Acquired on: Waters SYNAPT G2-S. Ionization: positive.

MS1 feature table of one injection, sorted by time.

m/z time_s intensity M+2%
363.049 320 6.5e2 -
141.012 320 4.3e2 -
428.760 321 1.1e3 -
376.035 321 9.8e2 -
151.000 321 7.7e2 -
419.150 321 5.8e2 -
321.019 321 5.2e2 -
314.943 321 4.5e2 -
102.996 321 4.1e2 -
140.067 322 5.3e3 -
486.069 322 3.8e3 -
606.834 322 2.3e3 -
405.229 322 2.1e3 -
429.011 322 1.6e3 -
259.027 322 8.2e2 -
384.958 322 8.2e2 -
406.928 322 7.2e2 -
417.130 322 6.6e2 -
234.015 322 6.5e2 -
157.965 322 6.1e2 -
211.915 322 6.0e2 -
125.008 322 5.9e2 -
227.087 322 5.6e2 -
308.963 322 5.5e2 -
285.093 322 5.3e2 -
255.080 322 4.5e2 -
319.131 323 2.3e3 -
606.585 323 1.9e3 -
402.052 323 1.3e3 -
318.033 323 7.0e2 -
201.109 323 6.4e2 -
319.134 324 3.5e3 -
131.017 324 3.3e3 -
229.102 324 2.9e3 -
249.987 324 9.1e2 -
146.022 324 5.6e2 -
323.076 326 1.3e3 -
359.127 326 1.3e3 -
145.016 326 6.5e2 -
148.989 326 5.6e2 -
224.051 326 5.3e2 -
241.017 326 5.1e2 -
265.072 327 2.4e3 -
210.986 327 1.3e3 -
242.952 327 1.2e3 -
304.952 327 7.5e2 -
123.028 327 6.3e2 -
416.147 327 6.0e2 -
178.034 327 4.3e2 -
354.020 328 2.0e3 -
385.061 328 1.8e3 -
285.037 328 1.2e3 -
174.968 328 5.6e2 -
230.004 328 5.5e2 -
133.927 328 4.9e2 -
333.112 329 1.7e3 -
176.039 329 1.2e3 -
247.040 329 6.7e2 -
239.105 329 6.3e2 -
290.065 329 4.7e2 -
229.005 329 3.9e2 -
327.058 330 8.8e2 -
164.981 330 7.9e2 -
252.000 330 7.0e2 -
185.960 330 6.4e2 -
287.106 330 6.4e2 -
124.024 330 5.8e2 -
310.049 330 4.9e2 -
188.046 330 4.8e2 -
194.960 330 4.8e2 -
185.993 330 4.2e2 -
213.108 331 2.0e3 -
375.159 331 1.1e3 -
159.022 331 1.0e3 -
208.993 331 9.6e2 -
175.026 331 5.2e2 -
178.010 331 4.6e2 -
126.947 332 1.6e3 -
214.994 332 1.3e3 -
182.040 332 8.9e2 -
163.977 332 6.3e2 -
273.126 332 5.7e2 -
242.934 332 4.7e2 -
325.017 332 3.8e2 -
102.013 333 1.5e3 -
307.057 333 1.4e3 -
181.977 333 7.7e2 -
204.978 333 6.4e2 -
241.019 333 6.2e2 -
100.990 333 5.8e2 -
182.970 333 5.7e2 -
413.263 334 8.1e2 -
222.989 334 7.8e2 -
113.939 334 7.8e2 -
340.058 334 6.8e2 -
275.044 334 6.0e2 -
284.940 334 5.7e2 -
214.054 335 1.5e3 -
348.068 335 1.4e3 -
162.043 335 1.3e3 -
208.093 335 1.2e3 -
439.094 335 9.6e2 -
211.004 335 6.8e2 -
361.145 335 6.2e2 -
143.950 335 4.2e2 -
140.022 336 2.6e3 -
249.092 336 4.8e2 -
394.166 337 5.0e3 -
376.156 337 3.3e3 -
365.101 337 2.2e3 -
327.054 337 9.4e2 -
136.061 338 8.8e2 -
162.963 338 6.9e2 -
289.123 339 3.1e3 -
592.303 339 2.2e3 -
498.010 339 1.6e3 -
167.973 339 1.4e3 -
663.679 339 1.3e3 -
245.049 339 1.2e3 -
177.126 339 8.8e2 -
239.103 339 7.8e2 -
187.973 339 7.6e2 -
201.108 339 6.4e2 -
130.965 339 6.0e2 -
102.996 339 5.3e2 -
155.018 340 4.2e3 -
317.028 340 3.7e3 -
249.155 340 1.8e3 -
579.271 340 1.5e3 -
291.040 340 1.1e3 -
271.113 340 1.0e3 -
235.046 340 9.2e2 -
268.068 340 7.2e2 -
154.965 341 8.4e2 -
137.987 341 6.1e2 -
169.007 341 5.8e2 -
196.056 341 5.5e2 -
125.008 341 4.2e2 -
310.050 341 3.9e2 -
279.036 342 3.5e3 -
159.013 342 7.5e2 -
246.963 342 7.2e2 -
133.926 342 5.8e2 -
385.063 343 1.5e3 -
287.105 343 1.3e3 -
235.039 343 1.3e3 -
118.086 343 1.0e3 -
132.004 343 7.7e2 -
120.074 343 5.7e2 -
292.987 343 5.0e2 -
245.980 344 1.2e3 -
438.035 344 6.3e2 -
170.995 346 2.7e3 -
319.024 346 1.7e3 -
110.011 346 1.5e3 -
283.172 346 1.4e3 -
321.128 346 1.1e3 -
531.276 346 1.0e3 -
137.017 346 9.1e2 -
190.009 346 7.1e2 -
161.095 346 6.9e2 -
263.059 347 8.4e2 -
176.036 347 7.1e2 -
206.993 348 2.3e3 -
303.138 348 2.0e3 -
157.067 348 1.6e3 -
384.955 348 8.3e2 -
112.955 348 7.8e2 -
184.948 348 7.8e2 -
365.174 348 7.2e2 -
369.938 348 6.4e2 -
311.075 348 5.2e2 -
301.118 349 2.4e3 -
191.039 349 1.2e3 -
421.055 349 1.2e3 -
212.032 349 1.0e3 -
144.020 349 8.3e2 -
137.008 349 6.4e2 -
218.992 349 4.6e2 -
214.052 350 1.4e3 -
264.997 350 1.3e3 -
209.005 350 9.6e2 -
302.075 350 7.0e2 -
156.957 350 5.6e2 -
197.127 351 3.8e3 -
161.040 351 1.1e3 -
210.984 351 8.4e2 -
214.112 351 6.7e2 -
145.016 351 6.5e2 -
188.045 351 5.2e2 -
339.056 352 4.1e3 -
104.011 352 1.2e3 -
101.007 352 1.1e3 -
327.053 352 9.4e2 -
129.012 352 8.3e2 -
272.052 352 7.5e2 -
137.051 352 6.5e2 -
189.072 352 5.3e2 -
245.048 353 1.1e3 -
156.049 353 9.0e2 -
162.963 353 6.5e2 -
157.016 353 6.2e2 -
168.974 353 5.4e2 -
556.673 354 4.8e3 -
695.587 354 4.4e3 -
695.339 354 4.1e3 -
556.874 354 2.7e3 -
152.022 354 2.5e3 -
252.119 354 1.7e3 -
129.003 354 1.1e3 -
556.273 355 3.5e3 -
354.021 355 2.0e3 -
695.084 355 1.8e3 -
252.001 355 9.0e2 -
115.069 355 8.0e2 -
238.011 355 6.1e2 -
213.108 356 5.3e3 -
635.001 356 1.5e3 -
156.041 356 1.1e3 -
552.115 356 9.2e2 -
513.616 358 3.4e3 -
301.122 358 2.7e3 -
377.030 358 2.7e3 -
275.143 358 1.7e3 -
551.916 358 1.3e3 -
551.716 358 1.3e3 -
117.021 358 1.3e3 -
327.057 358 1.0e3 -
136.024 358 1.0e3 -
171.062 358 6.4e2 -
122.012 359 1.8e3 -
530.770 359 1.5e3 -
235.042 359 1.0e3 -
287.983 359 8.3e2 -
235.998 359 6.4e2 -
139.041 359 5.3e2 -
205.986 360 3.4e3 -
236.015 360 1.1e3 -
151.000 360 8.0e2 -
169.006 360 6.4e2 -
653.315 361 5.6e3 -
281.051 361 4.0e3 -
153.039 361 1.2e3 -
285.038 361 1.2e3 -
246.003 361 8.5e2 -
303.021 361 8.1e2 -
268.066 361 6.2e2 -
143.018 362 3.9e3 -
249.026 362 3.1e3 -
152.012 362 1.1e3 -
155.973 362 9.4e2 -
586.729 363 1.2e3 -
114.947 363 9.4e2 -
586.527 364 2.4e3 -
618.932 365 5.6e3 -
713.779 365 5.4e3 -
637.813 365 5.3e3 -
619.308 365 5.2e3 -
747.508 365 5.0e3 -
713.206 365 4.8e3 53
872.093 365 4.7e3 -
1020.102 365 4.5e3 -
695.488 365 4.5e3 -
994.090 365 4.2e3 -
713.925 365 4.0e3 -
694.633 365 3.9e3 -
748.078 365 3.8e3 -
726.357 365 3.7e3 -
713.346 365 3.7e3 -
713.638 365 3.7e3 -
713.492 365 3.5e3 -
715.490 365 3.3e3 -
713.062 365 3.2e3 -
872.257 365 3.1e3 -
707.207 365 2.9e3 -
707.636 365 2.8e3 -
828.897 365 2.7e3 -
707.354 365 2.7e3 -
834.405 365 2.7e3 -
715.632 365 2.6e3 -
726.500 365 2.6e3 -
1020.502 365 2.5e3 -
717.484 365 2.5e3 -
834.233 365 2.4e3 -
832.242 365 2.4e3 -
707.782 365 2.3e3 -
635.564 365 2.2e3 -
998.087 365 2.1e3 -
114.996 365 1.9e3 -
635.683 365 1.8e3 -
834.736 365 1.7e3 -
854.080 365 1.3e3 -
734.206 365 1.3e3 -
116.070 365 7.3e2 -
810.573 366 5.0e3 -
661.540 366 4.6e3 -
221.031 366 4.1e3 -
621.056 366 3.8e3 -
831.904 366 3.7e3 -
831.739 366 3.5e3 -
1019.897 366 3.4e3 -
158.995 366 3.2e3 -
811.066 366 3.0e3 -
993.087 366 2.2e3 -
747.359 366 1.8e3 -
170.534 366 1.7e3 -
637.931 366 1.7e3 -
834.390 366 1.6e3 -
131.929 366 1.6e3 -
837.227 366 1.5e3 -
323.078 366 1.1e3 -
235.996 366 9.7e2 -
161.529 366 8.9e2 -
147.980 366 6.5e2 -
301.123 367 3.2e3 -
327.198 367 2.3e3 -
187.997 367 9.3e2 -
144.020 367 6.8e2 -
291.042 368 1.4e3 -
162.030 370 2.4e3 -
156.041 371 9.3e2 -
113.939 371 7.8e2 -
263.059 372 7.2e2 -
173.027 373 1.4e3 -
674.357 373 1.2e3 -
357.111 373 1.1e3 -
116.012 373 9.8e2 -
287.144 373 9.5e2 -
620.308 374 3.1e3 -
650.696 374 1.6e3 -
245.133 374 1.3e3 -
219.015 374 1.2e3 -
287.020 374 9.5e2 -
744.084 375 5.6e3 -
689.922 375 5.4e3 -
846.261 375 5.2e3 -
744.230 375 4.9e3 -
593.898 375 4.8e3 -
867.599 375 4.6e3 -
690.066 375 4.4e3 -
594.099 375 4.3e3 -
650.949 375 4.2e3 -
689.782 375 4.2e3 -
988.702 375 4.1e3 -
1014.707 375 4.1e3 -
603.935 375 3.9e3 -
635.065 375 3.9e3 -
827.412 375 3.4e3 -
709.208 375 3.3e3 -
707.035 375 3.3e3 -
706.865 375 3.2e3 -
594.300 375 3.1e3 -
1014.505 375 3.1e3 -
632.320 375 3.1e3 -
1014.909 375 3.1e3 -
709.786 375 2.8e3 -
992.695 375 2.5e3 -
829.908 375 2.4e3 -
690.352 375 2.2e3 -
707.370 375 1.9e3 -
711.924 375 1.4e3 -
832.732 375 1.3e3 -
743.518 375 1.1e3 -
762.659 375 1.1e3 -
849.097 375 1.1e3 -
762.943 375 1.0e3 -
845.255 376 5.0e3 -
709.353 376 4.5e3 -
651.074 376 4.1e3 -
651.203 376 4.0e3 -
711.635 376 3.3e3 -
709.640 376 3.1e3 -
987.700 376 3.0e3 -
711.349 376 2.6e3 -
713.778 376 2.5e3 -
827.250 376 2.4e3 -
651.325 376 1.9e3 -
829.749 376 1.4e3 -
113.007 376 1.2e3 -
711.493 377 2.5e3 -
867.430 377 2.1e3 -
832.902 377 1.3e3 -
191.039 377 1.0e3 -
273.001 378 1.2e3 -
264.998 378 9.1e2 -
198.017 379 2.5e3 -
196.951 379 1.2e3 -
737.379 380 3.9e3 -
737.206 380 3.0e3 -
632.039 380 2.8e3 -
319.023 380 1.7e3 -
417.131 380 1.2e3 -
152.985 380 9.6e2 -
113.939 380 9.1e2 -
289.044 381 2.7e3 -
220.035 381 2.4e3 -
213.108 381 2.0e3 -
632.181 381 1.8e3 -
631.900 381 1.1e3 -
145.007 381 8.7e2 -
